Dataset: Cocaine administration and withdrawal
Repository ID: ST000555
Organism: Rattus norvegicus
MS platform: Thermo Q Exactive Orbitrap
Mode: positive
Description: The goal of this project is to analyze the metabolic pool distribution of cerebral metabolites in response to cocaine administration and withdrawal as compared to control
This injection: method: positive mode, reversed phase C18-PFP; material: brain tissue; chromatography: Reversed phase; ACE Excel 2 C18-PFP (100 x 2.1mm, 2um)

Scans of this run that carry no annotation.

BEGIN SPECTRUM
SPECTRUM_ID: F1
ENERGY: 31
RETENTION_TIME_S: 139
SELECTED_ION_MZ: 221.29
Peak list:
178.13; 100
85.10; 50
137.13; 44
204.20; 30
202.17; 19
203.16; 12
179.17; 11
126.21; 4
138.20; 4
205.24; 3
221.30; 3
165.19; 3
END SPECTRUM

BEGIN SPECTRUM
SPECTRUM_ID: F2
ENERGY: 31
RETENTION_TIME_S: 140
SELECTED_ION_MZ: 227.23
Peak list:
209.18; 100
100.12; 6
210.28; 5
END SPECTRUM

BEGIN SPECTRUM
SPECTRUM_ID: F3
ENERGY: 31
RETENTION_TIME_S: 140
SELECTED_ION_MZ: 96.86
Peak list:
69.08; 100
79.17; 30
55.16; 24
70.34; 19
67.19; 9
97.11; 9
87.68; 6
END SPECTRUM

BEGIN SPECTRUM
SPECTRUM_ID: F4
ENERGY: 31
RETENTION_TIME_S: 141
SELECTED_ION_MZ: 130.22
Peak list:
74.21; 100
130.20; 48
57.19; 13
75.23; 3
END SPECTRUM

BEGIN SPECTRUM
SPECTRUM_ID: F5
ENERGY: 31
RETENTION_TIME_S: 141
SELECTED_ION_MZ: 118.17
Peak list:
72.13; 100
END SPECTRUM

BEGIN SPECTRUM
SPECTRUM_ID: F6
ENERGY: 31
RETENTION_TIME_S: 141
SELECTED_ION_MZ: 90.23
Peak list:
72.13; 100
62.00; 99
61.13; 29
73.14; 8
90.15; 4
59.52; 3
END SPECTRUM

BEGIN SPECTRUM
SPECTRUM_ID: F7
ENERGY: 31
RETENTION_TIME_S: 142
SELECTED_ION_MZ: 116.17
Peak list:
70.11; 100
84.09; 6
END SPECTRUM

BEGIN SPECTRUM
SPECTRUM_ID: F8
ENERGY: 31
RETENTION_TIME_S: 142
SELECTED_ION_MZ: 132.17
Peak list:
86.15; 100
END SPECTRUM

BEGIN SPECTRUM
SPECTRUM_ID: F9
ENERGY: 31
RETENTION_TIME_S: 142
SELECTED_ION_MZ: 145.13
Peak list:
85.14; 100
127.06; 52
86.12; 6
103.18; 5
99.18; 4
END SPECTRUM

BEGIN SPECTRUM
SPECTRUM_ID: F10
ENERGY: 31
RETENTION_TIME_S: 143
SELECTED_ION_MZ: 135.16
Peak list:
89.12; 100
END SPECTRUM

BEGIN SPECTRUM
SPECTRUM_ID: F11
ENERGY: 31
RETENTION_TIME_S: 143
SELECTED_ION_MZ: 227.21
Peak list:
209.15; 100
100.15; 6
210.26; 4
END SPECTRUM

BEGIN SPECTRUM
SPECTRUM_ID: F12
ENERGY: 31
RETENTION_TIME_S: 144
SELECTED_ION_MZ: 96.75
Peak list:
69.04; 100
79.02; 92
55.12; 33
END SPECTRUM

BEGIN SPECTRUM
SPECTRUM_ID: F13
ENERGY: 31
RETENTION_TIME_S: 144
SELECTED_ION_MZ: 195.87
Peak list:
163.94; 100
178.12; 7
154.11; 4
177.08; 4
END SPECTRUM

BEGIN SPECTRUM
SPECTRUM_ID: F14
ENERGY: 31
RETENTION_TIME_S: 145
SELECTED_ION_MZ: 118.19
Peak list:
72.11; 100
END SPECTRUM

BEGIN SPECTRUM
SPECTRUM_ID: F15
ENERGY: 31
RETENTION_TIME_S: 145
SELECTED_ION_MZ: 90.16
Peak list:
61.87; 100
72.17; 83
61.07; 17
END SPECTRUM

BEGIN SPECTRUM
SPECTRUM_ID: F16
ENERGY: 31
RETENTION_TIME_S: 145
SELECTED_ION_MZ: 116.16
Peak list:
70.07; 100
84.07; 6
END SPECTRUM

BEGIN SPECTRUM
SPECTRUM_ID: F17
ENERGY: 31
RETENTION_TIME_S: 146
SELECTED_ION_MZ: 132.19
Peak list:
86.14; 100
END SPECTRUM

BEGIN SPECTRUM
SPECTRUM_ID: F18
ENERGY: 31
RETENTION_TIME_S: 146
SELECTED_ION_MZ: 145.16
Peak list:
85.14; 100
127.04; 50
86.10; 7
103.22; 4
99.12; 4
END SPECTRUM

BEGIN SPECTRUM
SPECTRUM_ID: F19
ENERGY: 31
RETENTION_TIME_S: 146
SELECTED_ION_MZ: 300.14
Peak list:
283.14; 100
END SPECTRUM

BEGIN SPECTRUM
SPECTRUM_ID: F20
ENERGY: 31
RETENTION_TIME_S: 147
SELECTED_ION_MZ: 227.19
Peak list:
209.16; 100
100.14; 6
114.13; 3
END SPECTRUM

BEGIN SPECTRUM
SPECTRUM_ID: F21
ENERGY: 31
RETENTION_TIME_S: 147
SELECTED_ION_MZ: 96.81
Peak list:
69.19; 100
79.13; 60
55.18; 47
63.13; 22
96.90; 12
82.21; 3
END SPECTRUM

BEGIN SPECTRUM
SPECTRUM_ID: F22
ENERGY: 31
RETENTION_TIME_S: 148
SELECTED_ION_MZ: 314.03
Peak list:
296.04; 100
314.09; 23
297.14; 20
268.09; 20
286.12; 5
269.10; 3
END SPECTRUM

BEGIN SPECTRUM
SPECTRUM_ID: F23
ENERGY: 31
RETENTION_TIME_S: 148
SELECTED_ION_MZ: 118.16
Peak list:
72.15; 100
END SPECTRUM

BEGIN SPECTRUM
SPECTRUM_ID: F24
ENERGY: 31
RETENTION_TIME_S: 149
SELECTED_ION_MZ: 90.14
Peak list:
72.06; 100
61.53; 56
62.17; 45
90.23; 7
73.08; 6
59.80; 5
END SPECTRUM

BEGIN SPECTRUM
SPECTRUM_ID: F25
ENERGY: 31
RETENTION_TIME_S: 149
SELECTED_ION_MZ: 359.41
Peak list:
301.29; 100
303.27; 23
302.31; 22
244.26; 15
161.16; 13
145.20; 8
201.19; 8
141.15; 7
288.23; 6
341.38; 5
304.35; 4
245.22; 4
316.27; 4
286.27; 4
159.23; 3
260.31; 3
160.14; 3
END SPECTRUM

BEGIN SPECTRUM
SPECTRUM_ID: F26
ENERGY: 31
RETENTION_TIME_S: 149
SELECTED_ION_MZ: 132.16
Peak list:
86.12; 100
END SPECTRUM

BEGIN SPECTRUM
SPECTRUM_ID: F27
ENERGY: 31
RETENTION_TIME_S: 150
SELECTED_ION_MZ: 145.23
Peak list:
85.12; 100
127.06; 48
86.19; 7
103.12; 5
99.15; 3
END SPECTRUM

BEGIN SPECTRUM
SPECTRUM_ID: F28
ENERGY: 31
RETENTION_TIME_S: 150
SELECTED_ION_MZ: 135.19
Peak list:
89.13; 100
107.11; 4
END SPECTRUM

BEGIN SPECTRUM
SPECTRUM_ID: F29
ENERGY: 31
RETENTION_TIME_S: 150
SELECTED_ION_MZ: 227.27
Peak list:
209.21; 100
100.25; 6
210.20; 6
END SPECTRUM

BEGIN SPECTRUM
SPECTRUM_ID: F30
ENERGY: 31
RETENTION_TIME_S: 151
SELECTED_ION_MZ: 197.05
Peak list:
179.00; 100
151.11; 7
169.19; 5
163.99; 4
END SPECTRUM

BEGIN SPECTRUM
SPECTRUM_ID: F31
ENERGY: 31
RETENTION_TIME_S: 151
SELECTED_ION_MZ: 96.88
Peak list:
69.07; 100
79.09; 68
55.22; 50
67.16; 19
56.25; 16
97.26; 15
68.40; 5
END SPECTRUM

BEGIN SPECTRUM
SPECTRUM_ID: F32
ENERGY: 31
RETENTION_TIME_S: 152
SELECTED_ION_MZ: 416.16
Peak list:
399.04; 100
343.12; 5
END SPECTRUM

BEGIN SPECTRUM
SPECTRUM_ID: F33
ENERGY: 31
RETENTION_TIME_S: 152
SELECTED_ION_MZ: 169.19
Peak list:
151.09; 100
152.12; 13
150.11; 4
END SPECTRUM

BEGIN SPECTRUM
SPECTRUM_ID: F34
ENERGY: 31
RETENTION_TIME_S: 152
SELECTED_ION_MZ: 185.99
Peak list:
110.11; 100
167.08; 29
111.07; 8
168.03; 3
156.91; 3
END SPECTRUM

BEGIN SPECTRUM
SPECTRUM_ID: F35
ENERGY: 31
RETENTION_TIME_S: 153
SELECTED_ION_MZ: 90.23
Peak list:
61.85; 100
72.07; 83
60.76; 29
59.21; 5
90.02; 4
END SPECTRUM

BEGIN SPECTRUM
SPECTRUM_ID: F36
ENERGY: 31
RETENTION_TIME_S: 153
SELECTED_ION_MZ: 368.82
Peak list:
185.11; 100
339.13; 49
360.18; 31
338.10; 27
351.19; 26
352.12; 18
341.12; 17
324.32; 16
350.21; 15
361.22; 14
337.17; 11
340.17; 10
309.34; 9
267.32; 9
358.92; 9
231.06; 9
369.01; 9
323.27; 8
310.35; 8
326.24; 8
354.36; 7
296.08; 7
END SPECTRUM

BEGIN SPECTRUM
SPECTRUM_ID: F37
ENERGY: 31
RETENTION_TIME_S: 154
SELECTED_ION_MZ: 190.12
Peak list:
172.01; 100
190.06; 23
173.12; 9
144.06; 7
END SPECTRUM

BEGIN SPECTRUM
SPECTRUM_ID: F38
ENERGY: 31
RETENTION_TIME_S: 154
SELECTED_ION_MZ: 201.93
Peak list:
143.02; 100
159.20; 66
183.09; 63
184.07; 51
156.12; 42
185.14; 20
160.26; 18
129.07; 16
157.08; 14
174.17; 14
173.12; 13
155.07; 12
127.17; 8
111.07; 8
175.23; 7
144.38; 6
154.33; 6
126.12; 6
109.14; 5
103.20; 5
158.11; 5
171.15; 5
END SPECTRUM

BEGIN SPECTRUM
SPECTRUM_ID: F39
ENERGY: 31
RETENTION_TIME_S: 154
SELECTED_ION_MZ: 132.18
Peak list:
86.12; 100
END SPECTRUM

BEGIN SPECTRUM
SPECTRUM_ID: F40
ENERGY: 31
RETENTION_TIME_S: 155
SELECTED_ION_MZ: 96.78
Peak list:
69.18; 100
79.19; 51
54.77; 14
80.36; 13
87.13; 8
END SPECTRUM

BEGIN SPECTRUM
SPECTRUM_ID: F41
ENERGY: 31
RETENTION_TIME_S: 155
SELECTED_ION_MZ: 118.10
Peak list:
72.11; 100
END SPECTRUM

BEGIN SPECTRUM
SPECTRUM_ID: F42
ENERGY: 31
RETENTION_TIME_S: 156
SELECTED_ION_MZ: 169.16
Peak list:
151.10; 100
150.20; 21
END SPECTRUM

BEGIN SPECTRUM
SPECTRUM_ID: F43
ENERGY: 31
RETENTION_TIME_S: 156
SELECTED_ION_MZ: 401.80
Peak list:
385.15; 100
384.13; 97
330.07; 51
251.36; 44
369.97; 39
342.30; 38
356.09; 36
357.21; 30
250.14; 29
343.22; 29
386.37; 28
355.16; 26
383.03; 25
323.24; 24
218.17; 23
283.20; 23
289.41; 23
327.19; 22
194.13; 22
318.20; 21
314.09; 21
373.24; 20
END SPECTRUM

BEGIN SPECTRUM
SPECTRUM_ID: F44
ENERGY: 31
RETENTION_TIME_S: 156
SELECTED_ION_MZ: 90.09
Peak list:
72.03; 100
61.95; 79
61.00; 18
END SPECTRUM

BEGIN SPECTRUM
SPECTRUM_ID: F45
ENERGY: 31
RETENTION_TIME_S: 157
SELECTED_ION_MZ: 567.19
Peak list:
511.62; 100
515.83; 18
558.09; 7
205.04; 7
177.22; 6
333.12; 6
512.80; 4
549.26; 3
END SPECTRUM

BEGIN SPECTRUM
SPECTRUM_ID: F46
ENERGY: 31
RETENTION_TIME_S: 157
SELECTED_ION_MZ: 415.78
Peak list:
397.09; 100
398.13; 64
356.18; 60
399.19; 51
406.49; 42
355.52; 25
359.37; 19
357.28; 18
392.45; 17
343.25; 16
385.21; 15
345.03; 15
368.87; 14
388.14; 13
400.13; 13
298.75; 13
402.43; 12
371.21; 12
386.23; 12
353.17; 11
330.32; 11
372.31; 11
END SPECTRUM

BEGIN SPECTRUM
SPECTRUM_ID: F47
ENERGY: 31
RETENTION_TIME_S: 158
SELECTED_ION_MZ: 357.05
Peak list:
340.09; 100
END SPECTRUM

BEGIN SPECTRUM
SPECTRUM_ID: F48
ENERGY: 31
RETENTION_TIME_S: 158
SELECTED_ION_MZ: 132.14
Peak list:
86.24; 100
END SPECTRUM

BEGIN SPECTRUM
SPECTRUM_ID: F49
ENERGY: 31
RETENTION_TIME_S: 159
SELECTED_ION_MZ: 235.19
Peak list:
86.12; 100
87.22; 5
END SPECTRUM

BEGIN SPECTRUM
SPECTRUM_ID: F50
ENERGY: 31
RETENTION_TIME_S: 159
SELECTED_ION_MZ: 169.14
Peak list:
151.11; 100
150.18; 45
END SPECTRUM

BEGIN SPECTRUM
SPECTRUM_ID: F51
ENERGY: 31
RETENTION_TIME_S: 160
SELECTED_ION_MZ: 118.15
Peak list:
72.16; 100
END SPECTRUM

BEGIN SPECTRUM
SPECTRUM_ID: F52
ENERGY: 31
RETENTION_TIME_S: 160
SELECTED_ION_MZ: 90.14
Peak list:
61.87; 100
72.00; 90
90.13; 12
73.09; 9
60.56; 8
END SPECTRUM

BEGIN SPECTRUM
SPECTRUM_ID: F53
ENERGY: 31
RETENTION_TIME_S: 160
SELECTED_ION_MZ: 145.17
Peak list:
85.12; 100
127.05; 48
86.10; 6
103.09; 5
END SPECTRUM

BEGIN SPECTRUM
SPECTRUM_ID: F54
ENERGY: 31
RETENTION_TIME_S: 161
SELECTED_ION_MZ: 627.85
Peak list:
618.63; 100
614.41; 36
430.12; 29
556.31; 24
582.30; 24
558.16; 22
619.37; 21
559.29; 16
566.92; 15
384.19; 12
402.19; 11
569.38; 10
201.12; 10
616.35; 10
599.13; 9
540.11; 9
431.19; 8
578.83; 8
595.47; 7
413.02; 7
465.38; 7
541.21; 7
END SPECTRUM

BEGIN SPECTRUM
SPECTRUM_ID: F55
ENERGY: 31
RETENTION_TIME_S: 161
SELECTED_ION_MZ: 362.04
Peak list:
344.15; 100
END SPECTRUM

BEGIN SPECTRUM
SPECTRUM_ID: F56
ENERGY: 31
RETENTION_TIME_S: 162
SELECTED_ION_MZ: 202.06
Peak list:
156.05; 100
155.11; 30
184.99; 9
157.09; 5
154.08; 4
183.98; 4
END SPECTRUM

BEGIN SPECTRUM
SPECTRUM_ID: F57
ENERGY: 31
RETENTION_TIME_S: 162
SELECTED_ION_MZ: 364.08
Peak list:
346.11; 100
345.13; 47
END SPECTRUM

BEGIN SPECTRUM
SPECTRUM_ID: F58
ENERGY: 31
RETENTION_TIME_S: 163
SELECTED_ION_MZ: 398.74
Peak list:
200.07; 100
381.15; 84
341.35; 43
338.60; 33
379.79; 30
352.38; 26
246.10; 25
343.35; 24
283.33; 23
383.23; 23
371.72; 22
342.27; 22
355.79; 20
314.25; 17
381.99; 17
367.13; 17
263.98; 16
246.93; 15
389.61; 14
298.27; 14
364.29; 14
340.28; 14
END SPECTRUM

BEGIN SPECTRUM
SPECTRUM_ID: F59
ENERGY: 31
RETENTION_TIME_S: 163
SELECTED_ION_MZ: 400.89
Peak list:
199.99; 100
201.01; 69
202.15; 30
154.15; 7
383.03; 5
381.97; 5
156.17; 4
155.10; 4
END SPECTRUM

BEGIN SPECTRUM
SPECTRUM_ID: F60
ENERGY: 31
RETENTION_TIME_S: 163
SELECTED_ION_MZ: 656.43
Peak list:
644.86; 100
595.48; 23
623.35; 12
647.69; 9
643.15; 8
563.18; 6
591.09; 5
245.02; 5
627.57; 4
569.11; 4
636.98; 3
416.22; 3
END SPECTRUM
